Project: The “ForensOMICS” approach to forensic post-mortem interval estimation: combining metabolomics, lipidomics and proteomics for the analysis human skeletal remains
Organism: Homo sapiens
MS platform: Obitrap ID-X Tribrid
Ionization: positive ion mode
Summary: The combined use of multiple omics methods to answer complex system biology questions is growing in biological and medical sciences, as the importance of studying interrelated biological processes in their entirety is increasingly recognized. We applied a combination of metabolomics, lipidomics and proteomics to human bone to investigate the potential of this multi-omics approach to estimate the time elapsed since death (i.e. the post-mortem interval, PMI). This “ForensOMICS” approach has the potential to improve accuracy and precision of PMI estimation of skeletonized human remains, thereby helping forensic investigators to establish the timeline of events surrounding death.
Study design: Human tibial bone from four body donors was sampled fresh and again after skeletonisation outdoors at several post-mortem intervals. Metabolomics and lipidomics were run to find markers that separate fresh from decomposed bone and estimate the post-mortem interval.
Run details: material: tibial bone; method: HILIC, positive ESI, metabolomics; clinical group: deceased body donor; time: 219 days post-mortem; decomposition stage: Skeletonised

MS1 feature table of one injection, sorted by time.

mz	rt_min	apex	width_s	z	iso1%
527.157	12.38	9.7e4	5	1	23
325.112	12.39	3.9e4	5	-	-
469.708	12.41	3.6e4	8	2	67
441.297	12.42	3.6e4	5	-	-
294.877	12.42	3.5e4	23	-	-
548.726	12.42	3.2e4	4	-	-
118.086	12.43	1.7e5	5	-	-
734.018	12.43	3.5e4	8	-	-
173.460	12.43	3.4e4	13	-	-
164.920	12.44	8.5e4	29	-	-
287.860	12.47	4.3e4	21	-	-
800.057	12.47	3.2e4	6	-	-
226.890	12.49	4.1e4	24	-	-
144.956	12.49	3.3e4	9	-	-
130.159	12.50	1.7e5	3	-	-
185.983	12.50	2.8e4	11	-	-
142.938	12.51	7.1e4	9	-	-
118.086	12.55	1.7e5	7	-	-
130.159	12.55	1.7e5	8	-	-
204.908	12.55	3.1e4	13	-	-
335.073	12.56	7.2e4	4	-	-
382.837	12.60	3.6e4	21	-	-
173.460	12.62	3.7e4	3	-	-
236.947	12.63	3.4e4	9	-	-
494.811	12.63	3.3e4	10	-	-
137.983	12.64	2.9e4	8	-	-
381.874	12.65	1.5e5	8	-	-
366.909	12.65	9.9e4	9	-	-
218.974	12.65	8.8e4	22	-	-
386.829	12.65	6.1e4	11	-	-
248.021	12.65	6.0e4	5	-	-
252.976	12.65	5.7e4	6	-	-
367.971	12.65	5.3e4	3	-	-
481.902	12.65	5.1e4	8	-	-
283.906	12.65	5.1e4	9	-	-
496.867	12.65	4.8e4	5	-	-
195.958	12.65	4.6e4	20	-	-
486.858	12.65	4.5e4	9	-	-
269.925	12.65	4.4e4	14	-	-
398.900	12.65	4.0e4	5	-	-
403.855	12.65	3.8e4	10	-	-
230.994	12.65	3.1e4	3	-	-
363.015	12.65	3.1e4	6	-	-
601.851	12.65	3.0e4	8	-	-
712.951	12.65	2.9e4	5	-	-
235.950	12.65	2.9e4	6	-	-
482.964	12.65	2.9e4	6	-	-
292.941	12.66	5.8e4	14	-	-
257.932	12.66	4.7e4	9	-	-
711.503	12.66	4.4e4	3	-	-
372.926	12.66	4.0e4	8	-	-
501.822	12.66	4.0e4	9	-	-
597.957	12.66	4.0e4	3	-	-
506.777	12.66	3.9e4	9	-	-
665.417	12.66	3.0e4	3	-	-
577.742	12.66	2.8e4	5	-	-
716.844	12.66	2.7e4	5	-	-
491.813	12.68	2.9e4	15	-	-
141.958	12.69	5.4e4	2	-	-
142.938	12.72	1.2e5	18	-	-
297.897	12.72	5.6e4	21	-	-
408.811	12.72	3.0e4	11	-	-
288.861	12.72	2.8e4	18	-	-
262.887	12.73	9.5e4	22	-	-
371.864	12.73	6.4e4	14	-	-
376.820	12.73	3.8e4	21	-	-
177.948	12.76	3.0e4	19	-	-
141.958	12.77	8.7e4	2	-	-
118.086	12.80	1.8e5	4	-	-
128.019	12.80	5.9e4	8	-	-
130.159	12.81	1.7e5	8	-	-
146.980	12.81	1.5e5	159	-	-
684.254	12.81	5.8e4	3	1	24
204.908	12.81	3.4e4	6	-	-
226.890	12.81	3.1e4	7	-	-
143.996	12.82	1.1e5	97	-	-
281.919	12.83	3.3e4	3	-	-
368.939	12.85	2.9e4	3	-	-
216.950	12.86	5.0e4	11	-	-
153.038	12.86	4.9e4	2	-	-
216.000	12.86	4.3e4	4	-	-
129.014	12.86	4.1e4	2	-	-
300.936	12.86	3.9e4	10	-	-
318.974	12.86	3.8e4	7	-	-
756.031	12.86	3.5e4	4	-	-
317.978	12.86	3.5e4	6	-	-
365.931	12.86	3.5e4	9	-	-
239.966	12.87	1.4e5	11	-	-
204.994	12.87	5.5e4	10	-	-
141.050	12.87	5.0e4	6	-	-
361.936	12.87	4.3e4	7	1	33
227.983	12.87	3.7e4	5	-	-
385.925	12.87	3.3e4	6	-	-
645.839	12.87	2.8e4	4	-	-
138.027	12.88	2.0e5	6	1	12
100.024	12.88	1.4e5	3	-	-
357.977	12.88	1.2e5	4	-	-
170.040	12.88	1.1e5	6	-	-
612.886	12.88	1.0e5	4	-	-
526.900	12.88	7.7e4	4	-	-
245.994	12.88	7.4e4	5	-	-
147.025	12.88	6.8e4	7	-	-
311.969	12.88	6.8e4	7	-	-
499.906	12.88	6.5e4	5	-	-
286.958	12.88	6.3e4	6	-	-
173.462	12.88	6.1e4	2	-	-
384.924	12.88	5.3e4	6	-	-
364.930	12.88	5.2e4	9	-	-
221.007	12.88	5.0e4	11	-	-
426.900	12.88	4.7e4	8	1	39
516.915	12.88	4.5e4	4	1	40
475.915	12.88	4.4e4	6	-	-
269.010	12.88	4.2e4	5	-	-
457.905	12.88	4.2e4	6	-	-
309.973	12.88	4.2e4	4	-	-
287.958	12.88	3.5e4	5	-	-
414.918	12.88	3.3e4	5	-	-
378.996	12.88	3.2e4	5	-	-
219.984	12.88	3.2e4	4	-	-
102.022	12.88	3.2e4	5	-	-
383.929	12.88	3.1e4	4	-	-
269.961	12.88	3.1e4	9	-	-
312.970	12.88	2.9e4	7	-	-
459.904	12.88	2.9e4	3	-	-
314.952	12.89	2.2e5	5	-	-
412.921	12.89	1.9e5	5	-	-
411.924	12.89	1.9e5	4	-	-
332.963	12.89	1.5e5	5	-	-
496.907	12.89	1.3e5	4	-	-
611.888	12.89	1.3e5	4	-	-
316.950	12.89	1.2e5	4	-	-
498.906	12.89	1.1e5	5	-	-
610.887	12.89	1.1e5	4	-	-
315.953	12.89	1.1e5	5	-	-
400.938	12.89	9.9e4	4	-	-
413.921	12.89	9.8e4	4	-	-
200.972	12.89	9.7e4	6	-	-
525.903	12.89	8.7e4	4	-	-
333.964	12.89	8.4e4	4	-	-
613.886	12.89	8.4e4	4	1	54
296.942	12.89	7.8e4	4	-	-
428.933	12.89	6.8e4	6	-	-
640.881	12.89	6.7e4	4	1	43
179.981	12.89	6.5e4	8	-	-
182.962	12.89	6.2e4	4	-	-
382.928	12.89	5.9e4	3	-	-
698.871	12.89	5.5e4	3	1	44
260.009	12.89	5.2e4	6	-	-
334.961	12.89	5.2e4	6	-	-
451.949	12.89	5.2e4	3	1	39
401.939	12.89	4.8e4	4	-	-
291.976	12.89	4.8e4	8	-	-
268.947	12.89	4.4e4	5	-	-
413.870	12.89	4.2e4	7	1	33
500.904	12.89	4.2e4	5	-	-
514.917	12.89	4.1e4	5	-	-
283.025	12.89	4.1e4	5	-	-
644.838	12.89	4.1e4	6	-	-
639.883	12.89	4.0e4	4	-	-
425.952	12.89	3.6e4	5	-	-
404.909	12.89	3.6e4	4	-	-
842.844	12.89	3.5e4	3	-	-
429.934	12.89	3.2e4	4	-	-
270.957	12.89	3.1e4	8	-	-
839.847	12.89	3.0e4	3	-	-
402.962	12.89	3.0e4	6	-	-
194.029	12.89	3.0e4	6	-	-
840.846	12.89	3.0e4	4	-	-
297.942	12.89	2.8e4	5	-	-
542.878	12.89	2.8e4	4	-	-
132.014	12.90	1.6e5	7	1	15
218.983	12.90	1.2e5	5	-	-
356.980	12.90	1.0e5	5	-	-
497.909	12.90	9.8e4	5	-	-
293.961	12.90	8.8e4	9	1	31
423.954	12.90	4.5e4	5	-	-
646.837	12.90	3.8e4	5	-	-
383.941	12.90	3.5e4	7	-	-
252.947	12.90	3.1e4	7	-	-
201.973	12.90	2.7e4	4	-	-
458.906	12.90	2.7e4	6	-	-
316.976	12.91	1.2e5	8	-	-
272.941	12.91	1.1e5	12	-	-
524.902	12.91	1.1e5	5	-	-
268.960	12.91	1.0e5	9	-	-
382.941	12.91	5.9e4	8	-	-
402.936	12.91	5.6e4	4	-	-
239.016	12.91	5.5e4	9	-	-
527.902	12.91	5.2e4	7	-	-
430.931	12.91	4.7e4	4	-	-
203.997	12.91	4.7e4	9	-	-
340.916	12.91	4.7e4	10	1	32
638.882	12.91	4.5e4	4	-	-
353.946	12.91	3.9e4	6	-	-
330.930	12.91	3.8e4	8	-	-
515.919	12.91	3.7e4	4	-	-
726.866	12.91	3.6e4	3	-	-
548.869	12.91	3.6e4	4	-	-
288.954	12.91	3.5e4	6	-	-
115.011	12.91	3.5e4	7	-	-
384.952	12.91	3.4e4	8	-	-
540.880	12.91	3.3e4	7	-	-
220.980	12.91	3.3e4	5	-	-
358.978	12.91	3.1e4	5	-	-
697.873	12.91	3.1e4	3	-	-
249.925	12.91	2.9e4	12	-	-
403.936	12.91	2.9e4	4	-	-
250.949	12.92	7.7e4	9	-	-
128.013	12.92	3.1e4	6	-	-
257.976	12.96	5.0e4	9	-	-
297.932	12.96	4.5e4	6	1	28
318.936	12.98	3.8e4	6	-	-
791.557	12.98	2.9e4	5	-	-
266.927	13.00	3.4e4	16	-	-
184.985	13.01	6.3e4	6	-	-
494.811	13.01	2.9e4	10	-	-
130.159	13.10	1.6e5	5	-	-
342.139	13.11	3.2e4	4	-	-
159.969	13.14	3.9e4	5	-	-
118.086	13.15	1.5e5	21	-	-
303.883	13.16	3.0e4	16	-	-
130.159	13.17	1.4e5	5	-	-
118.086	13.24	1.4e5	3	-	-
164.920	13.27	4.5e4	26	-	-
142.938	13.27	4.1e4	28	-	-
549.916	13.27	3.8e4	7	-	-
118.086	13.28	1.4e5	2	-	-
130.159	13.29	1.6e5	12	-	-
770.045	13.29	3.3e4	5	-	-
182.985	13.30	1.0e5	4	-	-
113.963	13.30	5.3e4	4	-	-
223.988	13.30	2.8e4	5	-	-
846.306	13.34	2.8e4	3	-	-
124.087	13.42	5.4e4	2	-	-
159.969	13.42	4.9e4	5	-	-
220.934	13.48	6.4e4	21	-	-
226.890	13.48	5.8e4	21	-	-
124.087	13.48	5.3e4	5	-	-
288.921	13.48	4.9e4	24	-	-
223.988	13.48	2.9e4	9	-	-
294.877	13.49	2.9e4	25	-	-
204.908	13.49	2.8e4	24	-	-
356.848	13.53	3.4e4	11	-	-
306.871	13.53	2.9e4	4	-	-
329.887	13.53	2.7e4	4	-	-
386.863	13.53	3.9e4	3	-	-
516.820	13.53	3.0e4	4	-	-
124.087	13.55	1.1e5	3	-	-
672.776	13.55	7.5e4	20	-	-
868.698	13.55	3.2e4	8	-	-
483.838	13.56	1.1e5	6	2	31
539.811	13.56	9.4e4	6	-	-
645.464	13.56	4.2e4	5	-	-
409.868	13.56	3.1e4	23	-	-
416.855	13.56	2.7e4	7	-	-
799.725	13.57	1.0e5	6	-	-
418.859	13.57	9.4e4	6	-	-
195.958	13.57	7.3e4	40	-	-
147.989	13.57	7.0e4	10	-	-
126.983	13.57	7.0e4	3	-	-
368.842	13.57	5.7e4	11	-	-
383.399	13.57	5.3e4	3	-	-
300.409	13.57	3.9e4	6	-	-
498.324	13.57	3.6e4	9	-	-
496.836	13.57	3.5e4	4	-	-
607.767	13.57	3.3e4	5	-	-
128.982	13.57	3.2e4	6	-	-
801.723	13.57	3.2e4	5	-	-
346.908	13.57	3.2e4	11	-	-
348.868	13.58	2.1e5	5	-	-
218.974	13.58	1.5e5	21	-	-
380.896	13.58	1.3e5	8	-	-
374.394	13.58	1.3e5	7	-	-
548.816	13.58	1.1e5	5	-	-
307.905	13.58	1.1e5	20	-	-
461.802	13.58	1.0e5	11	-	-
366.878	13.58	9.6e4	6	-	-
560.324	13.58	8.4e4	7	2	37
239.966	13.58	7.9e4	14	-	-
177.948	13.58	7.8e4	9	-	-
427.864	13.58	7.4e4	8	-	-
274.949	13.58	6.9e4	7	-	-
318.419	13.58	6.3e4	5	-	-
163.002	13.58	5.6e4	12	-	-
726.020	13.58	5.5e4	5	-	-
173.459	13.58	4.8e4	5	-	-
133.976	13.58	4.6e4	4	-	-
458.855	13.58	4.4e4	14	-	-
247.892	13.58	4.3e4	10	-	-
601.438	13.58	4.2e4	7	-	-
329.927	13.58	3.9e4	3	-	-
230.889	13.58	3.5e4	9	-	-
263.933	13.58	3.4e4	6	-	-
735.248	13.58	3.2e4	5	-	-
800.227	13.58	3.2e4	6	2	65
711.503	13.58	3.2e4	9	-	-
441.369	13.58	3.1e4	5	-	-
328.897	13.58	3.0e4	6	-	-
737.724	13.58	2.8e4	6	-	-
129.981	13.59	2.2e5	8	-	-
478.825	13.59	2.0e5	6	-	-
864.703	13.59	2.0e5	7	1	20
152.947	13.59	1.5e5	38	-	-
542.819	13.59	1.5e5	20	1	14
430.367	13.59	1.5e5	7	2	40
236.920	13.59	1.4e5	8	-	-
162.007	13.59	1.2e5	13	-	-
515.858	13.59	1.2e5	6	-	-
994.662	13.59	1.2e5	6	-	-
578.790	13.59	1.1e5	14	-	-
929.683	13.59	9.0e4	3	-	-
608.782	13.59	8.4e4	7	-	-
669.768	13.59	8.3e4	6	-	-
318.875	13.59	8.0e4	14	-	-
409.853	13.59	7.9e4	2	-	-
309.414	13.59	7.8e4	8	-	-
622.800	13.59	7.2e4	5	-	-
154.004	13.59	6.7e4	9	-	-
389.895	13.59	6.4e4	7	-	-
316.913	13.59	6.4e4	16	-	-
210.007	13.59	6.1e4	5	-	-
350.831	13.59	6.1e4	5	-	-
591.759	13.59	5.9e4	9	-	-
690.282	13.59	5.6e4	4	-	-
186.018	13.59	5.5e4	7	-	-
325.916	13.59	5.4e4	7	-	-
480.789	13.59	5.2e4	15	-	-
721.716	13.59	4.8e4	6	-	-
497.342	13.59	4.8e4	3	-	-
336.886	13.59	4.6e4	6	-	-
320.922	13.59	4.4e4	5	-	-
171.007	13.59	4.4e4	5	-	-
696.435	13.59	4.3e4	5	-	-
672.746	13.59	4.2e4	5	-	-
331.844	13.59	4.2e4	9	-	-
613.794	13.59	4.2e4	5	-	-
678.774	13.59	4.1e4	5	-	-
740.704	13.59	4.0e4	13	-	-
432.364	13.59	3.9e4	5	-	-
671.766	13.59	3.8e4	6	-	-
996.660	13.59	3.8e4	5	-	-
450.880	13.59	3.8e4	6	-	-
546.812	13.59	3.7e4	3	-	-
405.859	13.59	3.5e4	5	-	-
359.902	13.59	3.4e4	9	-	-
225.911	13.59	3.4e4	9	-	-
256.940	13.59	3.1e4	6	-	-
521.334	13.59	3.1e4	4	-	-
277.947	13.59	3.0e4	7	-	-
177.957	13.59	3.0e4	6	-	-
656.769	13.59	3.0e4	5	-	-
423.855	13.59	3.0e4	6	-	-
565.360	13.59	2.8e4	9	-	-
645.816	13.59	2.7e4	6	-	-
495.345	13.60	1.1e5	7	2	39
439.372	13.60	1.1e5	7	2	28
296.970	13.60	9.9e4	7	-	-
271.916	13.60	7.6e4	6	-	-
610.746	13.60	6.8e4	16	-	-
405.845	13.60	5.7e4	14	-	-
802.733	13.60	4.8e4	14	-	-
625.303	13.60	4.2e4	6	-	-
838.704	13.60	2.8e4	12	-	-
102.970	13.61	2.2e5	16	-	-
185.023	13.61	1.4e5	11	-	-
293.897	13.61	1.1e5	16	-	-
403.912	13.61	9.2e4	5	-	-
275.887	13.61	8.9e4	11	-	-
171.005	13.61	6.9e4	11	-	-
605.291	13.61	4.9e4	6	-	-
738.739	13.61	4.8e4	6	-	-
265.902	13.61	4.3e4	9	-	-
234.923	13.61	4.3e4	9	-	-
284.889	13.61	4.0e4	14	-	-
721.749	13.61	3.8e4	5	-	-
365.388	13.62	1.2e5	7	-	-
173.461	13.62	7.3e4	7	-	-
504.351	13.62	6.1e4	7	-	-
377.372	13.62	3.2e4	4	-	-
125.969	13.63	4.5e4	9	-	-
125.991	13.64	1.1e5	6	-	-
125.588	13.64	4.2e4	5	-	-
126.385	13.64	3.9e4	11	-	-
248.900	13.64	3.4e4	9	-	-
482.345	13.64	2.8e4	10	-	-
708.748	13.65	4.4e4	14	-	-
870.660	13.65	3.0e4	7	-	-
498.799	13.66	3.8e4	23	-	-
112.978	13.67	1.5e5	7	-	-
448.833	13.68	1.2e5	16	-	-
173.461	13.68	3.7e4	17	-	-
300.915	13.69	4.6e4	38	-	-
521.815	13.70	4.0e4	17	-	-
616.457	13.71	2.9e4	8	-	-
121.966	13.72	6.9e4	58	-	-
391.858	13.76	5.6e4	20	-	-
125.992	13.76	4.4e4	6	-	-
791.557	13.76	3.3e4	6	-	-
748.535	13.76	3.0e4	5	-	-
167.016	13.76	2.9e4	6	-	-
